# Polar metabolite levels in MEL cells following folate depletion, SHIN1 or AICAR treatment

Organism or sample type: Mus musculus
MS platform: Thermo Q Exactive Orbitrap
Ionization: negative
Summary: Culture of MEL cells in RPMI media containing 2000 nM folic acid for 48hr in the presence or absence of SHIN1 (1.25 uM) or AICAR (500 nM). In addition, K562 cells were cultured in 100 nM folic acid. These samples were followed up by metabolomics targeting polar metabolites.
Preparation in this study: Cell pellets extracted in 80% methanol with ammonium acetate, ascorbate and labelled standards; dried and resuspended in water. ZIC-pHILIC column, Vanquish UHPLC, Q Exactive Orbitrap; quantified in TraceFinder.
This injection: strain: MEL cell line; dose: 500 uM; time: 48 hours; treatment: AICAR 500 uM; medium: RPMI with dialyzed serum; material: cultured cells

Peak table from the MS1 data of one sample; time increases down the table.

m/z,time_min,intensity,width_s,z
147.030,11.84,2.9e5,46,-
465.982,11.84,2.2e5,16,-
301.020,11.84,1.5e5,21,-
353.053,11.84,1.5e5,11,-
338.966,11.84,1.3e5,18,-
333.057,11.84,1.2e5,18,-
434.038,11.84,1.1e5,16,-
306.027,11.84,1.0e5,11,-
332.062,11.84,9.8e4,16,-
243.472,11.84,7.9e4,14,-
233.011,11.88,9.1e5,16,1
307.011,11.88,5.9e5,14,1
72.993,11.88,5.4e5,14,-
162.004,11.88,3.1e5,14,-
232.014,11.88,2.1e5,18,-
269.014,11.88,1.9e5,21,-
306.015,11.88,1.6e5,14,-
376.894,11.88,1.6e5,11,-
380.543,11.88,1.3e5,16,2
363.020,11.88,1.1e5,16,-
338.046,11.88,9.3e4,32,-
89.010,11.88,8.8e4,11,-
186.965,11.88,8.7e4,18,-
148.967,11.88,7.6e4,9,-
333.046,11.88,7.4e4,25,-
308.072,11.92,1.0e6,14,2
633.128,11.92,1.0e6,16,1
462.082,11.92,5.4e5,21,1
110.970,11.92,3.9e5,14,-
154.998,11.92,2.5e5,168,-
200.965,11.92,2.3e5,16,-
128.968,11.92,1.9e5,16,-
304.060,11.92,1.9e5,16,-
272.088,11.92,1.8e5,25,-
293.956,11.92,1.7e5,9,-
290.946,11.92,1.5e5,16,-
204.979,11.92,1.3e5,11,-
334.022,11.92,1.2e5,16,-
203.043,11.92,1.1e5,9,-
152.534,11.92,1.1e5,16,-
266.981,11.92,1.0e5,14,-
202.941,11.92,1.0e5,14,-
639.136,11.92,1.0e5,11,-
149.954,11.92,9.9e4,9,-
340.982,11.92,9.8e4,9,-
322.971,11.92,9.8e4,16,-
917.222,11.92,7.4e4,9,-
209.976,11.95,7.4e5,16,-
588.075,11.95,7.0e5,14,1
221.938,11.95,3.7e5,11,-
132.995,11.95,3.6e5,11,-
88.986,11.95,3.2e5,9,-
611.197,11.95,2.9e5,11,-
293.533,11.95,2.4e5,11,-
138.987,11.95,1.8e5,14,-
616.149,11.95,1.4e5,11,-
309.069,11.95,1.1e5,9,-
299.916,11.95,1.1e5,9,-
88.966,11.95,9.7e4,11,-
201.051,11.95,9.4e4,14,-
131.998,11.95,9.4e4,11,-
275.088,11.95,9.3e4,11,-
272.935,11.95,9.2e4,14,-
144.945,11.95,8.4e4,11,-
649.100,11.95,7.8e4,11,-
129.038,11.95,7.4e4,39,-
287.953,11.99,4.9e5,18,-
88.985,11.99,3.3e5,11,-
269.942,11.99,3.2e5,18,-
289.948,11.99,2.1e5,18,1
230.537,11.99,2.0e5,21,-
211.971,11.99,1.8e5,14,-
271.938,11.99,1.3e5,16,-
314.945,11.99,1.1e5,14,-
116.035,11.99,1.0e5,46,-
289.995,11.99,7.3e4,9,-
103.003,12.03,1.1e6,11,-
261.072,12.03,4.3e5,11,-
709.115,12.03,2.6e5,11,1
348.916,12.03,2.6e5,18,-
366.927,12.03,2.5e5,21,-
565.051,12.03,1.7e5,9,2
454.074,12.03,1.7e5,18,-
128.983,12.03,1.4e5,53,-
160.025,12.03,1.2e5,30,-
275.017,12.03,1.0e5,14,-
315.046,12.03,9.9e4,18,-
554.123,12.03,7.6e4,11,-
731.096,12.03,7.3e4,9,-
204.015,12.07,9.9e5,11,-
247.057,12.07,3.2e5,14,-
217.035,12.07,2.4e5,18,-
293.051,12.07,2.4e5,23,-
376.052,12.07,1.3e5,16,-
229.046,12.07,1.1e5,14,-
203.019,12.07,8.6e4,14,-
303.036,12.07,7.6e4,16,-
558.037,12.07,7.4e4,11,-
422.026,12.07,7.3e4,18,-
349.041,12.07,7.3e4,16,-
309.046,12.07,7.3e4,18,-
434.025,12.11,2.0e5,7,-
318.046,12.11,2.0e5,28,-
289.982,12.11,1.7e5,9,-
259.973,12.11,1.4e5,18,-
252.914,12.11,1.4e5,7,-
391.019,12.11,1.3e5,9,-
416.014,12.11,1.2e5,12,-
594.955,12.11,9.4e4,12,-
138.970,12.11,8.8e4,12,-
500.959,12.13,1.8e5,8,1
304.982,12.15,1.1e6,12,1
336.049,12.15,9.8e5,12,1
246.025,12.15,6.9e5,14,1
417.022,12.15,5.9e5,16,1
347.025,12.15,5.5e5,16,1
98.956,12.15,2.8e5,12,-
196.923,12.15,2.8e5,9,-
343.993,12.15,2.5e5,9,-
118.942,12.15,2.4e5,14,-
174.937,12.15,2.0e5,9,-
252.959,12.15,1.9e5,12,-
90.971,12.15,1.8e5,30,-
302.966,12.15,1.6e5,9,-
493.945,12.15,1.3e5,12,2
111.020,12.15,1.0e5,30,-
216.909,12.15,1.0e5,9,-
392.903,12.15,8.1e4,16,-
158.925,12.15,7.2e4,16,-
442.017,12.18,7.5e5,18,1
402.995,12.18,5.6e5,16,1
288.987,12.18,5.3e5,12,-
87.008,12.18,4.8e5,7,-
423.022,12.18,2.6e5,21,-
436.956,12.18,1.3e5,12,-
323.028,12.18,1.1e5,14,-
290.967,12.18,9.8e4,14,-
434.087,12.18,9.0e4,14,-
526.910,12.18,8.2e4,14,-
194.027,12.18,7.7e4,19,-
511.945,12.18,7.7e4,8,-
522.940,12.18,7.3e4,14,-
96.969,12.22,8.0e5,9,-
293.997,12.22,5.6e5,23,-
85.029,12.22,4.2e5,12,-
212.989,12.22,3.8e5,14,1
407.027,12.22,3.8e5,12,-
314.015,12.22,3.3e5,16,-
335.042,12.22,3.0e5,16,-
230.999,12.22,2.5e5,16,-
259.022,12.22,2.1e5,16,-
391.032,12.22,1.9e5,12,-
217.016,12.22,1.7e5,16,-
379.032,12.22,1.0e5,14,-
422.037,12.22,7.7e4,12,-
406.031,12.22,7.6e4,12,-
421.959,12.22,7.1e4,12,-
191.028,12.26,5.0e5,19,-
168.990,12.26,4.5e5,16,-
191.012,12.26,3.9e5,28,-
191.008,12.26,2.0e5,16,-
213.001,12.26,1.6e5,14,-
264.951,12.26,1.6e5,35,-
190.949,12.26,1.0e5,9,-
191.004,12.26,9.2e4,16,-
565.157,12.26,7.2e4,16,-
231.014,12.30,3.3e5,23,-
360.970,12.30,3.2e5,19,-
450.948,12.30,2.6e5,21,1
121.029,12.30,1.4e5,363,-
398.955,12.30,7.3e4,14,-
360.057,12.34,9.8e5,23,1
259.009,12.34,6.5e5,19,1
371.974,12.34,4.2e5,26,-
215.019,12.34,1.5e5,21,-
336.057,12.34,1.3e5,21,-
316.067,12.34,8.1e4,21,-
205.035,12.38,1.4e5,14,-
604.070,12.42,6.1e5,14,1
248.041,12.42,3.9e5,12,1
368.999,12.42,3.2e5,16,-
249.025,12.42,1.3e5,14,-
301.531,12.42,1.1e5,12,-
204.051,12.42,1.1e5,12,-
388.052,12.42,9.1e4,19,-
251.469,12.46,9.1e5,16,2
176.527,12.46,3.9e5,12,-
503.944,12.46,3.6e5,14,1
376.043,12.46,2.5e5,14,-
402.011,12.46,1.8e5,16,-
260.474,12.46,1.2e5,19,2
346.041,12.46,8.0e4,44,-
638.032,12.46,7.6e4,14,-
291.035,12.49,2.9e5,33,1
361.041,12.49,2.8e5,19,1
230.529,12.49,2.5e5,12,-
462.066,12.49,2.0e5,12,1
358.041,12.49,1.9e5,30,-
191.030,12.49,1.8e5,44,-
252.468,12.49,1.2e5,19,-
186.041,12.49,1.1e5,26,-
377.047,12.49,1.1e5,19,-
503.960,12.49,9.7e4,12,1
233.030,12.49,7.8e4,21,-
286.056,12.49,7.1e4,16,-
127.003,12.53,3.0e5,21,-
85.029,12.53,2.0e5,16,-
299.052,12.53,1.5e5,16,-
247.009,12.53,1.3e5,16,-
230.030,12.53,1.2e5,16,-
125.024,12.53,9.1e4,93,-
175.024,12.57,6.5e5,19,1
274.020,12.57,3.0e5,16,1
124.988,12.57,2.4e5,16,-
191.012,12.57,1.5e5,30,-
204.015,12.57,7.3e4,19,-
351.037,12.61,8.4e5,9,-
318.083,12.61,4.0e5,21,1
331.030,12.61,2.1e5,23,-
96.977,12.61,1.8e5,35,-
321.046,12.61,7.6e4,28,-
228.998,12.61,7.4e4,62,-
346.078,12.65,5.4e5,16,1
197.986,12.65,2.5e5,19,-
154.965,12.65,2.4e5,16,-
307.030,12.65,2.0e5,19,-
333.046,12.65,1.5e5,26,-
261.025,12.65,1.2e5,57,-
412.049,12.65,1.1e5,14,-
408.078,12.65,7.8e4,19,-
317.062,12.69,1.6e5,16,-
339.057,12.69,1.2e5,16,-
289.020,12.73,2.4e5,16,-
130.998,12.73,1.3e5,43,-
228.931,12.73,7.5e4,32,-
304.031,12.77,9.4e5,16,1
331.042,12.77,4.7e5,16,1
461.057,12.77,1.2e5,16,-
255.025,12.77,1.1e5,16,-
188.939,12.77,1.0e5,32,-
328.031,12.77,7.5e4,30,-
352.045,12.80,3.8e5,12,1
260.041,12.80,1.9e5,19,-
330.046,12.80,7.9e4,30,-
300.036,12.84,3.4e5,19,1
343.042,12.84,1.6e5,14,1
272.041,12.88,2.1e5,19,1
326.043,12.88,1.3e5,14,-
337.041,12.92,7.7e5,14,1
100.985,12.92,4.5e5,170,-
114.019,12.96,7.2e5,9,-
259.009,12.96,5.4e5,21,1
351.037,12.96,5.0e5,9,-
117.019,12.96,2.8e5,8,-
423.022,12.96,2.6e5,12,-
279.053,12.96,2.3e5,9,-
336.046,12.96,1.2e5,21,-
201.004,12.96,1.0e5,51,-
189.004,13.00,4.6e5,14,1
143.035,13.00,2.3e5,21,-
215.019,13.00,1.5e5,24,-
290.051,13.04,4.6e5,21,1
262.056,13.04,7.9e4,22,-
258.025,13.06,1.8e5,16,-
200.020,13.09,1.4e5,15,-
196.050,13.09,9.7e4,11,-
579.027,13.11,5.9e5,13,1
146.993,13.11,2.9e5,15,-
276.036,13.11,1.5e5,15,-
362.051,13.11,1.1e5,16,-
350.036,13.14,5.3e5,10,-
442.017,13.14,4.3e5,16,1
532.967,13.14,2.1e5,10,2
360.057,13.14,1.8e5,19,-
78.959,13.14,1.7e5,13,-
272.471,13.14,1.6e5,13,-
565.935,13.14,1.3e5,17,1
198.988,13.14,1.2e5,20,-
487.075,13.14,8.7e4,13,-
559.931,13.14,8.2e4,13,-
361.041,13.16,6.7e5,13,-
374.036,13.16,4.4e5,16,1
96.969,13.16,4.0e5,114,-
177.004,13.16,1.4e5,22,-
479.067,13.16,9.5e4,16,-
550.067,13.16,7.5e4,43,-
286.020,13.19,8.8e4,15,-
321.046,13.21,1.5e5,15,-
376.052,13.21,1.3e5,18,-
318.046,13.21,7.7e4,19,-
277.020,13.21,7.3e4,16,-
498.509,13.26,8.9e4,10,2
316.981,13.26,8.8e4,67,-
231.014,13.28,8.3e5,15,1
159.030,13.28,4.1e5,12,1
475.048,13.28,3.9e5,12,1
332.062,13.28,1.7e5,13,1
497.030,13.28,9.7e4,13,-
163.025,13.31,3.9e5,10,1
142.998,13.31,2.2e5,59,-
235.009,13.31,1.5e5,12,-
289.020,13.31,1.5e5,19,1
136.964,13.31,7.3e4,31,-
207.014,13.33,9.2e5,6,1
351.037,13.33,6.0e5,6,1
279.052,13.33,3.8e5,6,-
146.046,13.33,2.3e5,10,-
96.977,13.33,1.7e5,32,-
423.022,13.33,1.6e5,12,-
337.055,13.33,1.3e5,6,-
239.003,13.33,1.3e5,55,-
362.036,13.33,1.3e5,12,-
145.062,13.33,8.7e4,6,-
188.008,13.33,7.5e4,10,-
343.042,13.36,6.4e5,15,1
332.026,13.36,2.1e5,55,-
204.015,13.36,1.3e5,16,-
161.009,13.38,8.8e5,28,-
337.041,13.38,4.0e5,18,1
204.999,13.38,2.5e5,18,1
145.098,13.38,2.4e5,18,-
132.030,13.38,2.1e5,16,-
275.004,13.38,1.9e5,16,1
273.025,13.38,1.6e5,30,1
271.057,13.38,1.3e5,15,-
316.031,13.38,1.1e5,31,-
373.016,13.41,3.3e5,10,-
86.025,13.41,1.6e5,10,-
207.986,13.41,8.8e4,13,-
437.947,13.41,8.5e4,16,-
153.112,13.48,2.8e5,18,-
124.988,13.48,1.2e5,18,-
142.998,13.51,5.0e5,21,1
162.960,13.53,8.8e4,31,-
298.913,13.53,7.2e4,37,-
350.036,13.56,3.1e5,12,-
394.063,13.56,1.6e5,16,1
258.921,13.56,1.4e5,287,-
228.931,13.56,7.5e4,28,-
313.031,13.58,3.1e5,16,1
189.004,13.61,8.5e5,13,1
117.019,13.61,3.0e5,174,-
170.993,13.61,2.8e5,37,1
115.999,13.61,2.5e5,12,-
287.004,13.61,1.7e5,27,1
189.999,13.61,8.2e4,12,-
145.014,13.63,6.5e5,55,-
331.042,13.63,1.1e5,13,-
292.977,13.63,1.0e5,12,-
493.088,13.63,8.0e4,13,1
115.003,13.66,5.5e5,21,1
431.047,13.68,1.3e5,16,1
131.082,13.70,4.8e5,6,-
140.983,13.70,1.7e5,15,-
244.993,13.73,1.0e5,15,-
301.050,13.78,9.5e4,29,-
308.995,13.80,7.2e4,101,-
237.124,13.83,1.8e5,329,-
127.999,13.85,1.0e5,29,-
235.078,13.88,1.8e5,26,1
178.059,13.88,1.5e5,21,-
521.327,13.88,1.1e5,13,1
195.086,13.90,7.0e5,21,1
369.198,13.90,4.4e5,16,1
232.924,13.90,3.0e5,219,-
95.980,13.90,2.6e5,53,-
164.056,13.90,2.0e5,29,-
347.216,13.90,1.8e5,15,1
156.078,13.90,1.8e5,18,-
174.102,13.90,1.4e5,18,-
391.180,13.90,1.1e5,18,-
188.020,13.90,9.5e4,26,-
182.109,13.90,9.3e4,18,-
173.957,13.93,1.6e5,221,-
379.206,13.93,1.3e5,15,-
202.035,13.95,1.3e5,22,1
229.035,13.95,1.1e5,76,-
174.954,13.95,1.1e5,218,-
314.015,13.95,9.3e4,25,-
128.035,13.97,4.9e5,67,-
154.947,13.97,3.4e5,98,-
293.175,13.97,2.1e5,359,1
138.093,13.97,2.1e5,18,-
96.977,13.97,1.8e5,59,-
251.015,13.97,1.5e5,21,-
479.072,13.97,1.3e5,13,1
205.094,13.97,1.2e5,24,-
155.994,13.97,8.2e4,75,-
135.971,13.97,7.8e4,190,-
289.020,14.00,1.2e5,19,-
408.042,14.00,8.6e4,13,-
301.020,14.10,1.1e5,39,-
317.015,14.12,3.2e5,22,1
235.953,14.12,2.0e5,206,-
314.999,14.15,1.5e5,18,1
329.015,14.15,1.1e5,46,-
272.041,14.15,9.7e4,18,1
259.009,14.22,2.8e5,16,1
315.047,14.22,2.0e5,13,1
270.025,14.22,8.4e4,16,-
